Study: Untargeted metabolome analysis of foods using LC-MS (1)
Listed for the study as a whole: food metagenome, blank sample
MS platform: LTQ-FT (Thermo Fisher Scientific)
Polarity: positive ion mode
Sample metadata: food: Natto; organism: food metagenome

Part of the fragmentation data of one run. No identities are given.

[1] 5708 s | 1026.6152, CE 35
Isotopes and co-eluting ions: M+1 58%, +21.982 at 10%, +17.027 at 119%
324.072 5
441.232 6
554.486 5
568.280 10
667.437 8
703.443 100
764.459 8
867.254 11
877.432 7
895.552 23
998.471 5
1007.942 4
1008.627 43

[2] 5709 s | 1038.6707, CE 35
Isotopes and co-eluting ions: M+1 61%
552.475 14
584.487 27
667.631 12
669.237 23
678.305 14
679.625 31
683.424 15
685.486 49
686.477 21
687.312 21
834.428 11
907.266 38
925.495 23
1020.487 100

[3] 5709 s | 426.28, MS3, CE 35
327.211 10
355.275 7
398.290 100

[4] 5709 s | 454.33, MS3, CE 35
355.357 9
426.332 100

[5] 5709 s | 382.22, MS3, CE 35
130.028 100
253.325 15
270.389 43
353.206 11
354.148 18

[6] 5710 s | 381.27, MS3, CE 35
129.001 5
270.417 100
353.286 17

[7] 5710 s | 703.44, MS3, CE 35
326.084 30
328.047 34
342.381 21
365.079 38
395.227 39
423.173 27
441.367 100
473.286 34
477.435 34
536.041 24
554.236 74
572.465 27
586.422 26
685.591 35

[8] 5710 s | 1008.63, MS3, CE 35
477.563 13
532.110 16
620.204 23
685.404 100
764.614 14
779.220 63
831.711 18
833.222 26
849.683 32
877.287 48
895.627 72
923.778 18
937.825 19
990.357 35

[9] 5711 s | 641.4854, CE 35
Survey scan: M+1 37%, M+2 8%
398.222 11
412.370 5
426.272 100
440.349 69
443.321 7
454.291 73
457.238 6
623.542 7

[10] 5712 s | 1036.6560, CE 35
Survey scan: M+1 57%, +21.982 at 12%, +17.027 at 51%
441.224 12
465.071 9
554.491 9
578.211 48
596.296 6
667.432 9
677.335 62
685.399 100
695.292 10
792.445 13
905.386 34
923.469 14
1018.038 8
1018.640 57

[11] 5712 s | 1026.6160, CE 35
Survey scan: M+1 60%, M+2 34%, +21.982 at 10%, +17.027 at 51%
441.213 5
455.274 6
568.219 8
572.293 7
649.384 5
667.372 5
685.465 8
703.494 100
764.358 7
798.495 5
867.498 11
877.540 9
895.465 35
1008.640 57

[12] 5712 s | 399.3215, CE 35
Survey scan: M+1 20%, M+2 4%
129.074 22
130.042 41
146.980 12
235.026 5
253.224 4
270.235 7
353.118 4
381.262 84
382.128 100

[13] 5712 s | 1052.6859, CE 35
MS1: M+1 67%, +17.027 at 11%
441.248 8
482.988 10
552.237 8
576.377 8
598.496 39
665.236 7
685.511 77
810.611 8
814.399 11
824.663 8
903.545 7
923.781 7
980.476 10
1034.668 100

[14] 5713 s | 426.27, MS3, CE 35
327.461 60
398.222 100

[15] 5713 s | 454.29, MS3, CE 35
426.299 100

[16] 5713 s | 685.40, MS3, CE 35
212.435 8
229.150 7
297.220 9
328.319 24
340.170 12
360.212 21
395.293 22
423.192 12
441.107 100
536.328 15
540.132 8
550.065 9
554.691 24
667.667 37

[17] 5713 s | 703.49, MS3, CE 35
226.988 12
342.319 12
395.169 23
396.351 12
423.246 59
441.184 100
455.263 38
459.238 43
473.216 17
526.516 21
536.334 34
554.286 40
609.405 16
685.264 28

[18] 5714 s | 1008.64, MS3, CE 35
517.957 20
572.461 21
631.221 26
685.516 79
702.443 20
709.553 32
746.402 40
780.212 20
787.615 24
877.435 58
895.446 66
922.267 24
990.281 100
990.882 42

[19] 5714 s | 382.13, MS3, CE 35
129.157 15
130.039 54
192.826 7
235.165 18
253.391 14
270.352 100
336.403 10
352.868 30
353.818 5

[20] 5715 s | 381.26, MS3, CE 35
128.922 4
270.387 100
336.253 9
353.345 25

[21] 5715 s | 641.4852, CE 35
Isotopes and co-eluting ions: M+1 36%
398.220 6
412.285 13
426.180 66
439.811 12
440.412 100
443.379 4
454.307 48
457.235 6
471.427 7

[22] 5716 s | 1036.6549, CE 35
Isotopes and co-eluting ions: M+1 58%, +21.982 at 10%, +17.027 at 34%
465.363 7
554.492 7
572.169 7
578.290 26
667.376 11
677.347 46
685.530 100
695.488 12
792.329 7
877.474 9
905.444 29
923.416 7
1018.347 46
1018.987 9

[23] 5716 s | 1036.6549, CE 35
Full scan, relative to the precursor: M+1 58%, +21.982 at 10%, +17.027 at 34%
465.140 14
554.427 11
578.185 33
579.174 22
677.304 47
678.319 41
685.438 100
686.438 73
695.454 10
905.327 22
906.398 23
924.667 12
1018.593 25
1019.653 42

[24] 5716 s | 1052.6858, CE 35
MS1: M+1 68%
437.347 16
483.519 12
552.124 32
570.276 11
594.148 11
598.386 41
665.319 23
675.395 12
685.446 52
810.407 20
824.693 11
921.540 18
1034.057 13
1034.698 100

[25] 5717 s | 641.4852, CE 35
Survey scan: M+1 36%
398.232 16
427.282 97
438.179 16
440.297 36
441.334 53
454.370 61
455.375 65
474.854 18
507.111 28
511.286 51
596.169 22
623.672 16
624.472 100
625.387 30

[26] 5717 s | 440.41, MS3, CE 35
412.319 100

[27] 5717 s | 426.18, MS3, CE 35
255.506 13
355.230 9
398.406 100

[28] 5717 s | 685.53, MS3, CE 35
182.402 11
227.183 22
281.152 11
283.171 11
326.269 16
342.218 16
423.120 44
440.877 36
441.511 49
455.211 11
536.420 10
554.413 100
639.423 19
667.467 27

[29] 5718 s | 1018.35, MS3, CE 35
300.767 14
308.726 14
394.983 18
545.550 27
560.300 22
578.554 26
667.471 22
676.488 72
761.387 14
789.226 16
877.651 27
903.931 26
971.512 14
1000.748 100

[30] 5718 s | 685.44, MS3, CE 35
228.971 7
328.127 18
339.782 6
395.076 7
396.038 7
422.908 31
437.189 5
441.218 100
455.354 9
509.189 8
536.111 11
554.439 45
572.322 6
667.647 17

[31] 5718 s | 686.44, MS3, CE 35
326.096 18
342.294 28
395.100 25
396.084 19
441.370 100
455.354 40
456.300 16
508.377 21
509.720 17
536.323 15
554.351 31
555.321 19
649.421 18
667.453 18

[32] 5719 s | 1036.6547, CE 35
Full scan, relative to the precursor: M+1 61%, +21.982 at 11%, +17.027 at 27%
441.296 6
465.152 8
554.521 6
578.205 38
659.248 5
667.459 14
677.428 67
685.493 100
695.365 6
792.352 8
887.416 5
905.403 27
923.505 9
1018.582 45

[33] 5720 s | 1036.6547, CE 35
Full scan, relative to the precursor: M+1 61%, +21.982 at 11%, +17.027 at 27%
441.275 14
578.162 35
579.139 23
677.287 64
678.299 69
685.469 100
686.523 81
792.328 14
793.381 16
905.387 17
906.468 33
1018.372 25
1019.068 27
1019.710 43

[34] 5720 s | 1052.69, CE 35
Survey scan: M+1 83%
483.417 8
499.194 7
552.597 7
598.517 37
675.206 8
685.531 58
697.461 7
810.599 10
814.453 7
939.628 9
988.857 9
1016.781 10
1033.476 8
1034.560 100

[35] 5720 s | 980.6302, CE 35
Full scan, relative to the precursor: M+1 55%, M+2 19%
413.328 12
526.315 7
568.426 11
621.254 8
639.334 22
657.492 100
671.536 22
685.518 16
736.448 12
752.468 10
821.430 21
849.573 22
867.555 24
962.556 75

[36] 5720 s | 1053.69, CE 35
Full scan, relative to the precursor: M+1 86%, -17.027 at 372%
552.418 11
598.355 51
599.484 37
665.140 13
683.421 14
685.573 42
686.482 24
693.549 12
797.333 12
814.385 18
815.587 9
1017.782 11
1034.631 63
1035.687 100

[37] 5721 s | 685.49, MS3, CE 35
227.086 10
229.007 14
360.319 8
395.265 10
423.221 40
441.411 100
455.270 16
508.269 17
526.361 9
536.258 16
554.329 40
572.067 13
649.614 17
667.464 37

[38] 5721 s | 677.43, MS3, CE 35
465.181 9
550.010 14
578.302 100

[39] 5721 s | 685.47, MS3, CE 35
341.868 8
360.351 10
395.174 35
423.059 24
441.313 100
455.133 19
459.158 17
508.165 37
536.277 11
554.421 52
572.478 13
622.432 7
639.438 9
667.499 28

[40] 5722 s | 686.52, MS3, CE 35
227.316 37
327.986 30
396.369 29
441.144 100
442.281 62
455.107 36
456.573 33
460.286 43
509.332 36
510.281 28
537.349 67
555.369 99
573.519 54
668.398 38

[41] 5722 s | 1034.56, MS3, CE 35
297.231 27
383.395 19
441.273 40
454.806 20
508.182 19
576.194 19
598.450 17
685.407 48
790.576 45
806.798 45
875.691 25
903.699 100
917.370 56
972.895 31

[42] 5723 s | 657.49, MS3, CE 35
298.228 21
300.162 33
342.211 14
367.047 30
367.787 14
395.142 46
413.271 100
431.208 37
480.161 40
481.047 24
498.379 45
508.232 46
526.384 60
639.404 47

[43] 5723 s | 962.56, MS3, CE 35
522.484 12
603.238 15
621.590 14
639.469 100
648.230 19
653.555 22
667.523 29
718.554 23
761.010 15
803.279 58
831.416 50
849.427 55
901.530 17
944.750 42

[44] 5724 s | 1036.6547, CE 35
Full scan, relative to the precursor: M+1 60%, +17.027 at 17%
441.247 12
465.160 15
578.267 28
667.416 9
677.283 54
678.397 14
685.437 100
686.554 31
792.249 11
905.396 26
906.468 11
923.510 11
1018.493 36
1019.550 24

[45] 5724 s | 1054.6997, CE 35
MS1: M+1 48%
362.307 25
412.275 17
441.273 18
457.339 19
483.389 15
552.898 19
565.529 22
598.511 15
599.603 40
686.888 24
687.665 15
738.520 17
1035.674 23
1036.776 100

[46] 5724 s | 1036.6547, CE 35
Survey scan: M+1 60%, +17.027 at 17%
578.294 15
579.193 21
597.373 17
677.554 24
678.246 22
679.355 55
685.430 40
686.446 100
687.383 69
792.796 25
906.513 29
907.467 40
1019.601 22
1020.609 68

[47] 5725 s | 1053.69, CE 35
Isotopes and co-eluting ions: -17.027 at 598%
437.323 17
441.174 18
597.777 23
598.600 34
680.652 17
683.474 14
684.694 24
685.611 54
686.377 43
698.479 21
922.811 13
1017.207 34
1034.711 24
1035.760 100

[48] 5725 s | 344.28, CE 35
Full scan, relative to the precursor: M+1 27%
105.937 63
213.119 6
298.344 8
326.208 100
327.335 10

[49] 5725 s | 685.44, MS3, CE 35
227.022 12
328.184 14
341.978 17
360.308 22
395.258 24
423.254 38
441.289 100
455.246 16
459.463 12
508.189 29
526.452 28
536.387 39
554.390 64
667.461 43

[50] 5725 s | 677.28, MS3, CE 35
465.163 18
549.939 13
578.238 100

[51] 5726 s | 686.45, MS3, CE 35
328.268 27
395.241 23
396.367 31
423.195 17
440.697 14
441.438 81
442.391 100
454.950 32
456.255 14
508.384 31
509.330 19
537.287 25
555.363 79
668.516 30

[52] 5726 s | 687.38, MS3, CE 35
328.501 20
413.507 33
425.317 22
441.239 43
442.365 100
443.477 29
509.221 41
510.301 32
537.305 48
538.288 19
555.490 38
556.386 26
668.613 41
669.529 51

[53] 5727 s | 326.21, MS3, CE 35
239.148 6
252.255 9
280.240 100

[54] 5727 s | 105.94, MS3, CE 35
59.840 100
88.099 93

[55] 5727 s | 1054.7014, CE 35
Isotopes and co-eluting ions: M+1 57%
325.049 29
599.165 57
600.474 27
614.875 31
667.637 19
685.490 41
686.378 100
809.052 20
811.495 26
826.378 21
922.656 19
1017.841 48
1035.698 58
1036.810 52

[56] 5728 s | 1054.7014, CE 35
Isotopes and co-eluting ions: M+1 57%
570.483 22
599.426 58
601.039 23
681.771 21
686.314 78
687.510 23
715.676 30
754.954 45
869.155 53
906.524 34
943.667 38
996.607 35
1036.659 100
1037.704 39

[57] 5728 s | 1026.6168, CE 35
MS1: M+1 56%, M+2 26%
459.366 6
554.184 6
568.225 8
572.353 6
667.508 7
685.344 9
703.439 100
782.292 6
798.551 7
867.419 11
877.560 8
895.380 22
913.476 11
1008.577 57

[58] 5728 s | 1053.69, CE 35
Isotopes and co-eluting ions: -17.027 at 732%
552.251 19
598.366 23
599.508 42
667.598 24
685.465 19
686.447 63
811.364 15
825.767 16
922.718 15
924.781 25
1017.745 40
1025.787 29
1034.503 37
1035.651 100

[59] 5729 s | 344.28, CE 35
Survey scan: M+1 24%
105.963 68
239.072 5
326.199 100
327.285 8

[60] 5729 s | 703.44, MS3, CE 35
360.271 14
395.183 31
413.240 12
423.158 14
441.403 100
457.274 12
459.267 65
526.177 22
527.172 12
554.343 43
572.288 60
586.430 19
640.222 15
685.295 42
